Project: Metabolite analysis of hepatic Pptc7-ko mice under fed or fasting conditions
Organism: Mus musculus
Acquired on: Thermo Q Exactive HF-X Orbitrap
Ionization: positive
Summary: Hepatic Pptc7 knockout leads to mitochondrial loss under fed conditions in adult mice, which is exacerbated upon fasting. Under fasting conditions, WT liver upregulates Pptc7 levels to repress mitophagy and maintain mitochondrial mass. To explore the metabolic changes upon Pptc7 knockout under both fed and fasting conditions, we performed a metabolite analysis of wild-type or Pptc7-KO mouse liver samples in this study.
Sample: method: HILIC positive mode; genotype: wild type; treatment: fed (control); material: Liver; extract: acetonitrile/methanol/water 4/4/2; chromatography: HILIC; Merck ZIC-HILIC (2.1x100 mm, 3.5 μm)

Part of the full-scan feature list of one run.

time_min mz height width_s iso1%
23.74 91.0546 4.5e5 61 -
23.75 124.1587 4.6e5 10 -
23.75 123.1509 4.4e5 10 -
23.76 147.0661 3.9e5 5 -
23.76 159.0662 3.7e5 17 -
23.76 119.0604 3.2e5 8 -
23.77 123.1169 4.1e5 21 -
23.78 126.0936 7.3e5 5 -
23.82 123.0556 7.6e5 9 -
23.83 123.0075 4.6e5 7 -
23.84 123.1043 3.8e5 11 -
23.86 83.0500 8.0e5 12 -
23.86 123.7489 6.2e5 5 -
23.88 126.0936 8.4e5 6 -
23.88 99.0749 3.2e5 10 -
23.91 123.1679 2.4e6 5 -
23.91 122.9895 1.6e6 5 -
23.91 123.9961 1.4e6 6 -
23.91 82.0042 4.8e5 5 -
23.92 96.0685 1.1e6 3 -
23.92 97.0763 8.0e5 2 -
23.92 122.0712 7.9e5 5 -
23.92 160.0742 5.6e5 7 -
23.95 126.0936 7.0e5 2 -
23.98 83.0574 3.8e6 5 -
23.98 123.0554 6.5e5 7 -
23.99 100.0396 2.4e6 24 6
23.99 84.0561 1.5e6 10 -
24.00 99.0556 3.8e6 9 -
24.00 106.0402 6.6e5 4 -
24.01 83.0608 2.9e6 5 5
24.01 95.0607 1.6e6 8 -
24.01 148.0865 1.0e6 5 -
24.01 122.0712 9.9e5 2 -
24.01 148.0742 4.3e5 18 -
24.01 173.0819 3.5e5 5 -
24.03 126.0937 6.6e5 6 -
24.06 83.0500 8.8e5 12 -
24.11 99.0556 3.5e6 8 -
24.12 122.7453 7.1e5 10 -
